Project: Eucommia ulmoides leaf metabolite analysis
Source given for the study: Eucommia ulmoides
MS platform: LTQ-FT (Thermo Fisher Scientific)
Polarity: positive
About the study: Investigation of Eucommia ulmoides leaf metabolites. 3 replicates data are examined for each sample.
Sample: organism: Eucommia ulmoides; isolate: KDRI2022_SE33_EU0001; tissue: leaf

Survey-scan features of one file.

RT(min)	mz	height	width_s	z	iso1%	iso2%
24.54	487.193	2.7e4	6	-	-	-
24.54	420.193	2.4e4	8	-	-	-
24.54	509.175	2.1e4	6	-	-	-
24.54	774.283	1.5e4	9	-	-	-
24.54	839.260	1.4e4	6	-	-	-
24.54	487.113	1.3e4	11	-	-	-
24.57	420.175	3.9e4	9	-	-	-
24.57	425.130	2.8e4	9	-	-	-
24.57	751.243	1.5e4	9	-	-	-
24.57	695.217	1.4e4	9	-	-	-
24.60	420.183	2.4e4	15	-	-	-
24.60	757.220	2.3e4	9	-	-	-
24.68	1123.680	5.5e4	37	-	-	-
24.68	235.178	4.4e4	29	-	-	-
24.68	958.394	3.1e4	10	-	-	-
24.68	309.596	2.5e4	8	-	-	-
24.68	748.303	2.2e4	13	-	-	-
24.68	623.165	2.2e4	13	-	-	-
24.68	963.349	2.1e4	10	1	59	-
24.68	753.259	2.0e4	10	-	-	-
24.68	278.114	1.7e4	7	-	-	-
24.68	1118.724	1.6e4	27	-	-	-
24.68	360.152	1.5e4	8	-	-	-
24.70	931.201	5.2e4	13	1	42	-
24.70	739.235	3.5e4	23	-	-	-
24.70	915.291	2.2e4	14	-	-	-
24.73	611.161	2.8e4	13	-	-	-
24.73	280.599	2.8e4	8	-	-	-
24.73	1094.367	1.9e4	10	1	62	-
24.73	1077.392	1.7e4	8	-	-	-
24.73	561.209	1.5e4	13	-	-	-
24.76	558.186	4.3e4	11	2	63	-
24.76	1094.416	2.5e4	9	1	104	-
24.76	915.345	1.8e4	10	1	36	-
24.76	278.121	1.8e4	11	-	-	-
24.76	341.135	1.6e4	13	1	38	-
24.76	753.313	1.6e4	8	-	-	-
24.76	827.791	1.5e4	6	-	-	-
24.78	659.253	6.8e4	12	1	14	-
24.78	1077.420	6.2e4	11	1	53	-
24.78	654.297	5.9e4	13	1	24	-
24.78	1124.683	4.6e4	33	-	-	-
24.78	1134.382	4.3e4	13	1	63	-
24.78	539.213	3.7e4	11	-	-	-
24.78	280.597	3.3e4	13	-	-	-
24.78	531.150	2.8e4	6	1	36	-
24.78	1139.338	2.8e4	13	1	44	-
24.78	359.140	2.8e4	11	-	-	-
24.78	359.146	2.7e4	13	-	-	-
24.78	701.266	2.6e4	10	-	-	-
24.78	280.592	2.5e4	13	-	-	-
24.78	831.270	2.4e4	15	1	37	-
24.78	355.103	2.2e4	10	-	-	-
24.78	309.597	2.2e4	8	2	41	-
24.78	1099.321	2.2e4	11	1	49	-
24.78	341.130	2.1e4	13	-	-	-
24.78	915.309	2.0e4	11	1	41	-
24.78	278.114	1.9e4	10	-	-	-
24.78	1251.362	1.8e4	8	-	-	-
24.78	1147.487	1.8e4	11	1	69	-
24.81	811.228	4.5e4	13	1	30	-
24.81	806.274	4.3e4	12	1	44	-
24.81	1117.356	4.3e4	10	1	63	21
24.81	278.120	2.2e4	17	-	-	-
24.81	806.258	1.9e4	8	-	-	-
24.81	637.271	1.6e4	10	-	-	-
24.81	475.218	1.5e4	12	-	-	-
24.81	898.336	1.4e4	12	-	-	-
24.81	311.995	1.4e4	35	-	-	-
24.81	563.155	1.3e4	20	-	-	-
24.84	713.143	2.2e4	15	-	-	-
24.84	789.232	2.2e4	12	-	-	-
24.84	789.204	1.5e4	10	-	-	-
24.86	531.150	2.5e4	7	-	-	-
24.86	713.123	2.2e4	13	1	28	-
24.90	601.132	2.8e4	23	-	-	-
24.90	1076.493	2.3e4	12	1	58	-
24.90	289.575	1.6e4	13	-	-	-
24.90	236.184	1.5e4	52	-	-	-
24.90	269.137	1.3e4	8	-	-	-
24.93	579.128	5.9e4	21	1	22	-
24.93	1081.448	1.6e4	7	-	-	-
24.95	269.145	3.8e4	11	-	-	-
24.95	308.002	1.6e4	13	-	-	-
24.98	1064.472	1.8e4	10	-	-	-
24.98	569.178	1.5e4	11	2	60	-
25.01	1116.430	6.8e4	11	1	60	25
25.01	503.249	5.5e4	10	-	-	-
25.01	269.138	5.2e4	10	-	-	-
25.01	269.143	4.7e4	11	-	-	-
25.01	540.233	4.6e4	10	2	43	-
25.01	271.621	3.0e4	11	-	-	-
25.01	271.616	2.9e4	11	-	-	-
25.01	1058.465	2.6e4	10	1	54	-
25.01	1058.512	2.5e4	8	-	-	-
25.01	1063.419	2.3e4	8	1	58	-
25.01	605.212	2.2e4	10	-	-	-
25.01	521.241	2.2e4	11	-	-	-
25.01	1121.385	2.2e4	11	1	80	-
25.01	1129.534	2.1e4	11	1	61	-
25.01	800.361	1.8e4	6	-	-	-
25.01	209.154	1.8e4	11	-	-	-
25.01	813.317	1.4e4	8	-	-	-
25.01	1041.514	1.3e4	5	-	-	-
25.03	300.620	3.4e4	11	-	-	-
25.03	377.042	2.8e4	17	-	-	-
25.03	506.169	2.1e4	10	-	-	-
25.03	1001.274	1.3e4	7	2	78	-
25.12	519.244	3.1e4	11	1	19	-
25.15	1443.340	5.5e4	18	1	80	36
25.15	1171.273	2.9e4	32	1	61	-
25.15	741.148	2.4e4	15	2	97	-
25.22	474.197	2.4e4	10	-	-	-
25.22	271.189	2.0e4	10	1	23	-
25.25	472.250	6.4e4	8	-	-	-
25.25	1155.278	3.3e4	28	1	65	24
25.25	377.042	3.0e4	12	-	-	-
25.25	328.845	2.1e4	8	-	-	-
25.28	235.181	6.5e4	8	-	-	-
25.28	931.200	1.4e4	12	-	-	-
25.28	757.178	1.4e4	21	-	-	-
25.32	810.875	1.6e4	38	-	-	-
25.35	439.157	5.7e4	8	-	-	-
25.35	883.210	3.7e4	30	1	48	-
25.38	855.328	4.4e4	7	-	-	-
25.38	309.998	4.1e4	26	-	-	-
25.38	850.372	3.9e4	7	-	-	-
25.38	405.173	2.5e4	9	-	-	-
25.38	434.189	2.4e4	12	-	-	-
25.38	400.218	2.0e4	15	-	-	-
25.38	439.145	1.5e4	12	-	-	-
25.38	311.995	1.4e4	9	-	-	-
25.38	611.288	1.3e4	27	-	-	-
25.41	1125.686	1.3e4	58	-	-	-
25.43	235.182	6.5e4	10	-	-	-
25.43	469.168	2.4e4	10	-	-	-
25.43	356.105	1.6e4	8	-	-	-
25.47	793.254	6.9e4	8	-	-	-
25.47	778.278	6.0e4	14	1	40	-
25.47	308.001	4.9e4	11	-	-	-
25.47	788.298	3.7e4	12	-	-	-
25.47	783.234	3.5e4	14	1	55	-
25.47	789.247	2.9e4	14	1	45	-
25.47	761.251	2.3e4	12	-	-	-
25.47	556.250	1.8e4	12	-	-	-
25.47	582.161	1.6e4	12	-	-	-
25.47	561.205	1.3e4	9	-	-	-
25.51	591.205	6.7e4	20	1	24	-
25.51	521.184	4.0e4	14	1	31	-
25.51	416.154	3.4e4	38	-	-	-
25.51	613.138	2.0e4	18	-	-	-
25.51	915.235	1.8e4	13	1	38	-
25.51	466.131	1.5e4	15	-	-	-
25.51	280.597	1.4e4	14	-	-	-
25.51	778.237	1.3e4	12	-	-	-
25.54	556.231	3.2e4	17	1	27	-
25.54	910.336	2.9e4	13	1	62	-
25.54	521.196	2.8e4	16	1	34	-
25.54	643.179	2.8e4	11	2	84	-
25.54	561.186	2.7e4	18	-	-	-
25.54	915.270	2.2e4	11	1	47	-
25.54	940.346	1.3e4	13	-	-	-
25.58	820.227	2.9e4	11	-	-	-
25.58	945.301	2.8e4	17	1	56	-
25.58	365.580	2.8e4	11	-	-	-
25.61	355.107	6.3e4	22	1	20	14
25.61	374.076	4.7e4	22	-	-	-
25.61	608.183	4.0e4	15	1	29	-
25.61	377.090	2.3e4	22	-	-	-
25.61	945.254	1.9e4	10	-	-	-
25.61	551.213	1.9e4	15	-	-	-
25.61	728.138	1.6e4	15	2	85	-
25.64	728.172	7.3e4	15	2	82	-
25.64	521.260	6.5e4	13	-	-	-
25.64	963.377	6.3e4	22	1	50	-
25.64	377.081	5.7e4	22	-	-	-
25.64	380.032	5.5e4	21	-	-	-
25.64	365.580	4.4e4	11	-	-	-
25.64	905.221	4.0e4	17	2	90	-
25.64	365.589	3.7e4	10	-	-	-
25.64	647.159	3.6e4	24	-	-	-
25.64	709.186	3.4e4	15	1	51	-
25.64	709.165	3.2e4	12	1	34	-
25.64	967.235	2.8e4	13	-	-	-
25.64	897.318	2.8e4	13	1	81	-
25.64	415.138	2.7e4	43	-	-	-
25.64	379.039	2.5e4	46	-	-	-
25.64	892.330	2.2e4	10	-	-	-
25.64	1080.321	2.1e4	15	-	-	-
25.64	892.363	2.0e4	8	-	-	-
25.64	415.146	2.0e4	37	-	-	-
25.64	987.464	1.5e4	13	-	-	-
25.64	363.112	1.5e4	8	-	-	-
25.68	726.212	5.2e4	12	1	36	-
25.68	760.326	4.5e4	11	1	29	-
25.68	538.279	3.3e4	11	-	-	-
25.68	897.285	3.1e4	13	-	-	-
25.68	365.586	2.5e4	15	-	-	-
25.68	363.103	1.9e4	17	-	-	-
25.68	406.238	1.6e4	13	-	-	-
